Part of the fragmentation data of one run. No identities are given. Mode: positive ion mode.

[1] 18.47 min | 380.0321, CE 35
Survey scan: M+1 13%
311.8808: 999

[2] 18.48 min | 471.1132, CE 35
381.1291: 999; 341.9825: 816; 251.1003: 571; 252.0803: 529; 380.1254: 492; 341.0272: 480; 307.0556: 197; 305.9979: 145; 177.0327: 127; 396.0652: 64

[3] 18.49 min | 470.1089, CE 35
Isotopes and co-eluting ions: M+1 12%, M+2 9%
380.0328: 999; 341.0004: 811; 251.0586: 690; 305.9620: 202; 177.0219: 97; 211.0770: 53; 395.0021: 49; 283.0183: 48; 411.9801: 42; 452.0427: 32

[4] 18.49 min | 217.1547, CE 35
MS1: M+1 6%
200.1210: 999; 88.1629: 333; 171.1433: 74; 71.1586: 25

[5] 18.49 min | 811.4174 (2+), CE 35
736.5641: 999; 680.0886: 470; 737.4767: 196; 1164.5226: 161; 722.6793: 114; 666.1190: 111; 787.8081: 106; 788.5285: 99; 1165.5104: 90; 793.2261: 80

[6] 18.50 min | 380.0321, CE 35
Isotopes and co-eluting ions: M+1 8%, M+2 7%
312.1056: 999; 311.3545: 116

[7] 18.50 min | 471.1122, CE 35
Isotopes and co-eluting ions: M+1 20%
381.1507: 999; 341.9398: 829; 251.0638: 561; 252.0699: 496; 340.9545: 414; 380.0996: 377; 307.1095: 144; 306.0765: 139; 177.0916: 89; 453.1324: 80

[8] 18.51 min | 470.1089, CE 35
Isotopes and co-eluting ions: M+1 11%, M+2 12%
380.1254: 999; 340.8963: 977; 251.0557: 733; 306.0347: 243; 177.0209: 169; 394.9720: 50; 283.0977: 49; 412.0077: 45; 211.1029: 35; 452.1922: 33

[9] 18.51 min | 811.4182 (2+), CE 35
736.6124: 999; 679.8220: 260; 680.4698: 255; 788.1287: 179; 737.5410: 149; 1164.5146: 147; 666.1132: 121; 722.6467: 97; 1165.5334: 83; 1065.3911: 79

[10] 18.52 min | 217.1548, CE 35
200.1265: 999; 88.1983: 366; 171.1076: 89; 71.1653: 22

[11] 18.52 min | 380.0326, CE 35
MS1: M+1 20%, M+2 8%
311.8906: 999

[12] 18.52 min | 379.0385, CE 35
310.9336: 999; 309.9684: 321; 360.1920: 21

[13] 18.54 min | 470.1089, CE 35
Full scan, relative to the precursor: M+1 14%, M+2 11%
340.8965: 999; 380.0939: 930; 251.0925: 743; 305.9798: 280; 177.1006: 134; 283.1168: 72; 412.0457: 57; 211.0827: 52; 452.2072: 45; 395.0823: 42

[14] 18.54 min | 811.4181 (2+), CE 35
736.5786: 999; 680.1189: 500; 788.1234: 203; 737.5854: 162; 1164.5027: 159; 1165.5754: 92; 681.0237: 88; 665.7823: 80; 723.0334: 78; 793.1634: 71

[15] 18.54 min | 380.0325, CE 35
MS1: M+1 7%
311.9302: 999

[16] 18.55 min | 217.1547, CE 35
200.1264: 999; 171.1802: 86; 199.1351: 26

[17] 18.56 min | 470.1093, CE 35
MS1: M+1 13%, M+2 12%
340.9097: 999; 380.0505: 932; 251.0503: 778; 306.1650: 208; 177.0352: 160; 211.0636: 53; 412.0615: 52; 395.1126: 43; 452.0473: 43; 283.0620: 38

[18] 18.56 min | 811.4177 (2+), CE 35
736.6000: 999; 680.0443: 509; 737.5818: 250; 1164.5548: 174; 788.1909: 165; 722.6835: 126; 1165.5809: 108; 680.9425: 107; 666.4876: 100; 1065.4275: 86

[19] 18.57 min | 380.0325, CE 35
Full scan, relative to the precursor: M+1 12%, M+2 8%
312.0098: 999; 311.2665: 230; 310.1290: 54

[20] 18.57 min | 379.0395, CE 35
311.0498: 999; 310.0120: 307

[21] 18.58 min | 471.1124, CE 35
381.0965: 999; 341.9668: 828; 252.1766: 495; 251.1352: 453; 341.0151: 331; 380.0420: 261; 307.0659: 208; 306.0483: 154; 177.1527: 133; 452.9580: 115

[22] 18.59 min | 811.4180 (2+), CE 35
736.5964: 999; 680.0683: 464; 737.4755: 166; 1164.5587: 161; 666.0501: 142; 722.6336: 118; 788.5659: 100; 787.8621: 98; 1165.5884: 93; 681.0172: 87

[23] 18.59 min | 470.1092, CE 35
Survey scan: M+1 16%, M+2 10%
341.0221: 999; 380.0802: 933; 251.0468: 754; 306.0403: 255; 177.0566: 154; 395.0767: 71; 412.0969: 62; 211.0800: 53; 283.0593: 50; 339.0888: 46

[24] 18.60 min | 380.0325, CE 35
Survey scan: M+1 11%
311.9157: 999

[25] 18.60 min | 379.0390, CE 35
310.9970: 999; 309.9861: 309

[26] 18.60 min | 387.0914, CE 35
371.9204: 999; 350.9665: 826; 354.0215: 793; 368.8734: 598; 355.8536: 556; 371.0802: 210; 368.1643: 184; 352.9189: 100; 339.0069: 95; 339.9473: 85

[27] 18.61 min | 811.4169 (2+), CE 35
736.5604: 999; 680.5452: 294; 679.8469: 289; 737.5075: 165; 722.6592: 145; 1164.5156: 140; 788.6093: 118; 666.0748: 108; 787.8361: 101; 1165.4845: 96

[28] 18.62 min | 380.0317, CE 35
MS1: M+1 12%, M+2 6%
311.8762: 999

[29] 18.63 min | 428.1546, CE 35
312.1852: 999; 266.2420: 511; 412.2392: 510; 134.1541: 455; 297.3455: 244; 337.7565: 237; 412.9677: 231; 381.9935: 209; 368.7813: 205; 315.0457: 204

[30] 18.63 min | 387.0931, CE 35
371.9718: 999; 353.9552: 829; 350.9828: 797; 369.0242: 679; 355.7771: 598; 371.2685: 318; 368.3618: 169; 340.0063: 127; 339.1913: 102; 167.0601: 94

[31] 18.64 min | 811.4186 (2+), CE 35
736.5823: 999; 680.5178: 325; 679.8351: 255; 737.5151: 214; 1164.5769: 174; 666.0782: 152; 787.8497: 136; 788.5812: 105; 1165.5400: 103; 723.1276: 97

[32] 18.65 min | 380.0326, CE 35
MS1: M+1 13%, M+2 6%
311.9729: 999; 311.2707: 118; 310.2151: 21

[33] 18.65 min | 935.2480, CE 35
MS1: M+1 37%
897.6036: 999; 768.0504: 847; 772.4896: 690; 773.2698: 635; 348.1921: 584; 397.2101: 550; 899.2570: 514; 611.5384: 450; 715.5903: 317; 805.2063: 298

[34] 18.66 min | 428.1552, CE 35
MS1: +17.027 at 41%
266.1432: 999; 311.9040: 853; 419.3479: 706; 409.9107: 659; 412.0251: 560; 413.1037: 551; 405.0023: 474; 269.1865: 467; 386.9162: 433; 381.9227: 418

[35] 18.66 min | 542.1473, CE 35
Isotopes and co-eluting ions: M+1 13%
524.0452: 999; 274.0168: 772; 458.1069: 238; 238.1198: 210; 506.0869: 162; 256.1840: 122; 488.1491: 89; 251.0868: 85; 496.0334: 81; 498.4107: 67

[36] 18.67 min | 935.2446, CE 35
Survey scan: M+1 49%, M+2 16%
773.1030: 999; 611.3021: 629; 772.4794: 478; 287.2786: 476; 902.6339: 364; 755.2366: 357; 898.2599: 320; 715.2724: 294; 875.9034: 283; 756.1738: 263

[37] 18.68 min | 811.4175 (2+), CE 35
736.5981: 999; 680.1129: 434; 737.4999: 188; 788.1293: 173; 1164.5500: 157; 666.1389: 124; 680.9669: 91; 1165.5890: 82; 1065.4882: 73; 723.1268: 70

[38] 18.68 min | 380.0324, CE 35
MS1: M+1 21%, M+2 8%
311.8983: 999

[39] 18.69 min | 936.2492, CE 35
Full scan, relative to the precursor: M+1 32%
715.1877: 999; 756.4156: 541; 491.9310: 459; 697.4356: 335; 626.9279: 274; 773.6352: 270; 533.3092: 266; 864.3669: 216; 888.4350: 209; 446.0754: 184

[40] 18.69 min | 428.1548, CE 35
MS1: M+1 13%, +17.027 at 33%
411.9389: 999; 312.1909: 792; 266.1205: 660; 410.0836: 615; 134.0883: 559; 176.1570: 435; 405.2589: 223; 418.7013: 217; 295.1431: 200; 366.2914: 166

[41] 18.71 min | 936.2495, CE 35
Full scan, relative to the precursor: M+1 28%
715.4108: 999; 287.1166: 561; 318.2467: 250; 918.1360: 246; 575.2597: 239; 615.3015: 222; 716.5001: 221; 625.4835: 203; 608.8301: 189; 594.4182: 186

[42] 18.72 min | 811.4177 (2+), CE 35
736.5948: 999; 680.0753: 455; 737.4896: 201; 1164.5201: 155; 1165.5618: 103; 788.5184: 102; 666.4770: 101; 722.6286: 100; 787.8048: 100; 681.0062: 88

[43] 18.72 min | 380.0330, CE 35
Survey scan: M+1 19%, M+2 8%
311.9722: 999; 251.0307: 308; 311.1585: 119; 209.0732: 35; 305.1563: 30; 310.1480: 20

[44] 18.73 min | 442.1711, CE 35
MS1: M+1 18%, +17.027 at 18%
424.0638: 999; 326.1924: 711; 405.9922: 407; 280.1145: 339; 352.0921: 264; 399.6693: 253; 426.9763: 244; 398.0681: 240; 295.2298: 222; 334.2574: 161

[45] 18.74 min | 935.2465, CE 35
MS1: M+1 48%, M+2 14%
902.4339: 999; 715.1598: 816; 449.1546: 787; 611.2365: 666; 773.0644: 568; 377.4667: 442; 801.9003: 429; 287.3334: 343; 916.2213: 319; 649.0562: 318

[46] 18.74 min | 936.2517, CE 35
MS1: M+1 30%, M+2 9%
773.9183: 999; 715.4343: 733; 900.3746: 526; 755.9122: 390; 914.2284: 388; 632.2695: 334; 722.2606: 328; 782.1171: 267; 716.3266: 261; 688.5340: 219

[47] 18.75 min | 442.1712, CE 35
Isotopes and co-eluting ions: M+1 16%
424.0352: 999; 280.1466: 460; 326.1132: 395; 340.0584: 268; 427.0641: 191; 382.0924: 132; 395.9288: 120; 424.9830: 115; 406.0006: 114; 281.0397: 109

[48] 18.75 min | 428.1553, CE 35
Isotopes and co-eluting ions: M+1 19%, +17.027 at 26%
266.1750: 999; 409.9732: 891; 176.0651: 561; 382.0533: 475; 412.1069: 462; 412.9618: 405; 218.1452: 326; 229.8645: 285; 411.3072: 267; 337.1340: 260

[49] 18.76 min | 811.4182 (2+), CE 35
736.9982: 999; 736.3378: 977; 680.0328: 838; 1164.5040: 318; 722.5609: 249; 788.5750: 207; 666.1122: 196; 793.2126: 151; 1165.5300: 146; 801.7186: 130

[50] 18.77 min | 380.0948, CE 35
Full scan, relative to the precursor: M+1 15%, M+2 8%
251.0747: 999; 311.9545: 191; 305.0391: 115; 209.1003: 112; 177.1395: 48; 233.9813: 45; 362.0516: 29

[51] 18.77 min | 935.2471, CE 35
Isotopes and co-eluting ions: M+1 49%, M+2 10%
772.0693: 999; 917.1252: 809; 773.1924: 782; 899.1605: 707; 838.3738: 696; 715.2455: 671; 915.9510: 587; 383.0840: 474; 559.3016: 448; 835.3981: 437

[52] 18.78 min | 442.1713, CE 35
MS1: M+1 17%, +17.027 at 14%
423.9265: 999; 280.1156: 468; 426.9265: 457; 406.0863: 202; 340.1229: 128; 280.9306: 112; 397.7873: 100; 366.9588: 90; 262.3176: 86; 382.2119: 86

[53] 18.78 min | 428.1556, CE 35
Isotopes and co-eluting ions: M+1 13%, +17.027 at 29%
266.2308: 999; 134.1763: 436; 412.0077: 234; 392.2884: 183; 410.1635: 183; 175.9257: 173; 413.1221: 170; 230.1545: 160; 409.2574: 151; 315.2212: 118

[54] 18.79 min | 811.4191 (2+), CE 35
736.5854: 999; 680.5139: 281; 679.8094: 236; 737.5132: 176; 1164.5537: 151; 722.7077: 126; 788.5862: 118; 666.0736: 112; 1165.5388: 102; 787.7873: 90

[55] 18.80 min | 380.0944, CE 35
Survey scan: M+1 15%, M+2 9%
251.0258: 999; 209.0374: 124; 305.0251: 99; 177.1425: 51; 233.9389: 51; 312.0013: 42; 362.0964: 20

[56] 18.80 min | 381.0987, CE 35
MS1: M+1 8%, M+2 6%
252.0407: 999; 251.0776: 765; 306.1179: 154; 209.0078: 124; 210.0823: 83; 305.1753: 64; 177.0605: 61; 313.0167: 53; 363.0141: 48; 234.9978: 45

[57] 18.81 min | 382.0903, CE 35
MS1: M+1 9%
253.0153: 999; 252.1829: 280; 251.0786: 162; 306.9957: 130; 211.0415: 113; 235.9583: 46; 314.0045: 35; 177.1230: 34; 306.1384: 24; 364.1866: 24

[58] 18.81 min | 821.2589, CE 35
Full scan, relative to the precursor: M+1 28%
435.1567: 999; 802.7601: 546; 788.7268: 439; 434.0504: 346; 811.6823: 332; 738.3399: 243; 779.6730: 206; 787.4225: 193; 444.1185: 181; 797.2300: 168

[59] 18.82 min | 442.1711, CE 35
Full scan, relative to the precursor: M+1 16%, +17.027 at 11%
424.1505: 999; 280.0397: 404; 406.0091: 367; 427.2162: 305; 423.3831: 261; 281.1854: 159; 340.0997: 157; 381.1608: 138; 336.0544: 132; 370.1445: 115

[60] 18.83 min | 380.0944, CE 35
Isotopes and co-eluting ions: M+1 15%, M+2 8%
251.0193: 999; 209.0125: 122; 305.0357: 121; 177.0206: 45; 233.9224: 39; 311.9851: 26

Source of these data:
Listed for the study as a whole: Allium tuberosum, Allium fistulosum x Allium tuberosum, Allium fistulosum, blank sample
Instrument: LTQ-FT (Thermo Fisher Scientific)
Sample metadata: cultivar: Nakamidori; tissue: leaf; organism: Allium fistulosum x Allium tuberosum
Dataset: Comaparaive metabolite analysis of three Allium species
